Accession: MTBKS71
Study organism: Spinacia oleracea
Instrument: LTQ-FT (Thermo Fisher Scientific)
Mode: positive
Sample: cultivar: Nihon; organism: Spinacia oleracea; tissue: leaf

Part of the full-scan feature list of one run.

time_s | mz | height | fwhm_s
2333 | 552.829 | 1.3e4 | 20
2333 | 423.275 | 1.2e4 | 14
2333 | 502.575 | 1.1e4 | 10
2333 | 425.256 | 9.4e3 | 11
2335 | 691.035 | 1.8e4 | 7
2335 | 789.751 | 1.4e4 | 10
2335 | 394.883 | 1.0e4 | 11
2335 | 1105.635 | 1.0e4 | 9
2335 | 460.695 | 1.0e4 | 12
2335 | 452.278 | 8.8e3 | 12
2337 | 308.001 | 2.2e4 | 12
2337 | 253.086 | 8.6e3 | 26
2339 | 381.036 | 1.3e4 | 72
2339 | 520.268 | 1.3e4 | 13
2340 | 809.397 | 1.9e4 | 34
2342 | 551.855 | 1.4e4 | 60
2342 | 1126.603 | 1.2e4 | 10
2342 | 253.086 | 8.5e3 | 15
2344 | 789.765 | 1.5e4 | 17
2344 | 394.889 | 1.3e4 | 8
2344 | 502.582 | 1.3e4 | 10
2344 | 425.264 | 1.1e4 | 8
2344 | 1368.863 | 8.1e3 | 73
2345 | 368.563 | 8.6e3 | 15
2345 | 812.420 | 8.6e3 | 27
2347 | 691.060 | 1.9e4 | 12
2347 | 789.783 | 1.4e4 | 24
2347 | 1105.670 | 1.0e4 | 29
2347 | 394.902 | 8.3e3 | 31
2349 | 541.282 | 2.5e4 | 29
2349 | 921.408 | 1.1e4 | 14
2349 | 517.338 | 9.2e3 | 10
2349 | 460.710 | 9.1e3 | 8
2352 | 308.001 | 1.6e4 | 14
2352 | 691.073 | 1.5e4 | 9
2352 | 502.594 | 1.2e4 | 17
2352 | 789.795 | 1.1e4 | 12
2352 | 394.908 | 8.0e3 | 9
2354 | 366.337 | 2.1e4 | 9
2354 | 614.301 | 1.4e4 | 7
2354 | 552.877 | 1.2e4 | 10
2354 | 541.617 | 8.4e3 | 17
2354 | 502.618 | 8.3e3 | 10
2354 | 502.602 | 8.0e3 | 12
2355 | 552.853 | 1.4e4 | 19
2357 | 1399.082 | 7.8e3 | 34
2359 | 691.029 | 1.4e4 | 5
2359 | 1050.315 | 1.1e4 | 29
2361 | 1049.813 | 2.3e4 | 34
2361 | 1050.064 | 1.7e4 | 22
2361 | 308.001 | 1.6e4 | 7
2361 | 921.389 | 1.2e4 | 34
2361 | 368.567 | 8.8e3 | 37
2362 | 691.047 | 2.0e4 | 21
2362 | 1111.584 | 1.9e4 | 12
2362 | 614.265 | 1.9e4 | 36
2362 | 541.282 | 1.7e4 | 14
2362 | 309.998 | 1.6e4 | 47
2362 | 460.704 | 1.1e4 | 21
2362 | 641.295 | 1.0e4 | 10
2364 | 585.328 | 2.5e4 | 10
2364 | 1211.616 | 2.1e4 | 10
2364 | 1222.701 | 1.9e4 | 7
2364 | 625.321 | 1.4e4 | 10
2364 | 394.892 | 1.3e4 | 41
2364 | 211.637 | 1.3e4 | 10
2364 | 1362.922 | 1.0e4 | 10
2364 | 673.392 | 9.0e3 | 10
2364 | 394.881 | 8.9e3 | 9
2364 | 952.451 | 8.9e3 | 9
2366 | 1104.710 | 9.5e3 | 15
2366 | 502.599 | 9.3e3 | 9
2366 | 741.391 | 9.0e3 | 9
2368 | 308.001 | 1.7e4 | 12
2368 | 789.772 | 1.5e4 | 34
2368 | 763.596 | 7.8e3 | 55
2369 | 1399.416 | 8.4e3 | 34
2371 | 614.288 | 1.6e4 | 14
2371 | 691.075 | 1.6e4 | 7
2371 | 394.905 | 1.0e4 | 10
2371 | 1105.702 | 1.0e4 | 10
2371 | 502.604 | 9.6e3 | 9
2371 | 460.722 | 9.2e3 | 5
2371 | 382.030 | 8.3e3 | 14
2371 | 599.411 | 7.9e3 | 12
2374 | 1049.564 | 1.5e4 | 38
2376 | 541.282 | 3.0e4 | 72
2376 | 236.184 | 2.4e4 | 38
2376 | 1049.313 | 7.9e3 | 25
2379 | 460.699 | 1.2e4 | 26
2379 | 1050.066 | 9.8e3 | 26
2381 | 691.064 | 1.2e4 | 13
2381 | 394.895 | 1.2e4 | 13
2381 | 614.281 | 1.1e4 | 13
2381 | 425.271 | 1.0e4 | 15
2383 | 308.001 | 1.6e4 | 11
2383 | 259.162 | 1.4e4 | 6
2383 | 614.299 | 1.2e4 | 10
2383 | 789.786 | 1.1e4 | 10
2383 | 552.857 | 9.8e3 | 10
2383 | 502.609 | 7.8e3 | 10
2384 | 691.051 | 2.3e4 | 9
2384 | 552.835 | 1.8e4 | 16
2384 | 1102.320 | 1.7e4 | 14
2384 | 172.778 | 1.3e4 | 6
2384 | 1277.907 | 1.3e4 | 12
2384 | 1104.066 | 1.1e4 | 5
2384 | 425.264 | 1.1e4 | 16
2386 | 259.162 | 2.3e4 | 7
2386 | 1469.429 | 2.0e4 | 11
2386 | 1035.646 | 1.7e4 | 9
2386 | 259.166 | 8.1e3 | 7
2386 | 378.030 | 7.8e3 | 13
2387 | 236.184 | 2.8e4 | 7
2387 | 614.273 | 2.1e4 | 26
2387 | 1105.654 | 1.3e4 | 43
2387 | 460.707 | 1.2e4 | 19
2387 | 812.420 | 1.1e4 | 57
2387 | 1086.568 | 8.0e3 | 12
2389 | 955.582 | 2.0e4 | 9
2389 | 614.241 | 1.8e4 | 16
2389 | 552.818 | 1.7e4 | 14
2389 | 789.730 | 1.7e4 | 4
2389 | 394.872 | 1.2e4 | 11
2389 | 425.249 | 1.1e4 | 11
2389 | 610.213 | 8.0e3 | 17
2390 | 1237.875 | 1.4e4 | 11
2390 | 394.884 | 1.4e4 | 24
2390 | 425.260 | 1.3e4 | 47
2390 | 239.146 | 1.3e4 | 8
2390 | 159.434 | 8.5e3 | 12
2390 | 1049.063 | 7.8e3 | 9
2392 | 691.039 | 2.1e4 | 24
2392 | 309.998 | 1.6e4 | 45
2393 | 236.184 | 2.5e4 | 12
2393 | 691.022 | 1.6e4 | 6
2393 | 788.604 | 9.6e3 | 44
2393 | 460.684 | 9.2e3 | 11
2393 | 394.879 | 9.2e3 | 23
2393 | 425.255 | 8.6e3 | 15
2395 | 552.824 | 1.2e4 | 25
2395 | 615.405 | 1.2e4 | 17
2395 | 460.695 | 9.4e3 | 22
2397 | 614.257 | 2.2e4 | 14
2397 | 502.577 | 1.3e4 | 12
2397 | 368.558 | 9.5e3 | 14
2400 | 284.332 | 1.5e4 | 9
2402 | 493.338 | 2.1e4 | 11
2402 | 1263.667 | 1.6e4 | 11
2402 | 1137.612 | 1.3e4 | 11
2402 | 475.327 | 1.2e4 | 11
2402 | 1382.069 | 1.1e4 | 23
2402 | 677.373 | 1.1e4 | 11
2402 | 502.590 | 1.0e4 | 30
2404 | 614.246 | 1.5e4 | 26
2404 | 440.278 | 1.5e4 | 11
2404 | 502.568 | 9.8e3 | 25
2404 | 460.688 | 8.5e3 | 21
2406 | 614.265 | 1.5e4 | 11
2406 | 394.888 | 1.1e4 | 11
2406 | 502.582 | 9.1e3 | 9
2409 | 614.256 | 1.4e4 | 14
2409 | 394.883 | 1.0e4 | 9
2411 | 236.184 | 2.1e4 | 21
2413 | 425.270 | 1.1e4 | 24
2413 | 460.713 | 9.8e3 | 19
2414 | 309.998 | 1.5e4 | 7
2414 | 373.129 | 9.1e3 | 10
2416 | 691.058 | 1.6e4 | 51
2416 | 614.281 | 1.5e4 | 7
2416 | 394.893 | 9.7e3 | 26
2418 | 350.117 | 2.5e4 | 43
2418 | 405.207 | 8.0e3 | 116
2419 | 309.998 | 1.6e4 | 17
2419 | 552.841 | 1.4e4 | 17
2419 | 502.585 | 1.0e4 | 14
2419 | 394.889 | 1.0e4 | 10
2419 | 425.266 | 9.8e3 | 18
2421 | 541.616 | 9.7e3 | 38
2421 | 460.704 | 9.7e3 | 15
2423 | 394.900 | 9.5e3 | 14
2426 | 793.403 | 2.8e4 | 23
2426 | 614.316 | 9.5e3 | 10
2428 | 381.036 | 1.2e4 | 27
2429 | 239.146 | 2.5e4 | 7
2429 | 552.857 | 1.4e4 | 20
2429 | 439.358 | 1.3e4 | 27
2429 | 394.902 | 1.3e4 | 15
2431 | 614.293 | 1.8e4 | 11
2431 | 1270.689 | 1.8e4 | 13
2431 | 1237.876 | 1.6e4 | 15
2431 | 552.865 | 1.5e4 | 11
2431 | 789.800 | 1.4e4 | 15
2431 | 159.433 | 1.3e4 | 10
2431 | 502.604 | 1.1e4 | 11
2431 | 1049.062 | 1.0e4 | 10
2431 | 460.722 | 9.8e3 | 11
2431 | 368.574 | 7.8e3 | 39
2433 | 1086.571 | 1.0e4 | 11
2434 | 691.069 | 1.7e4 | 22
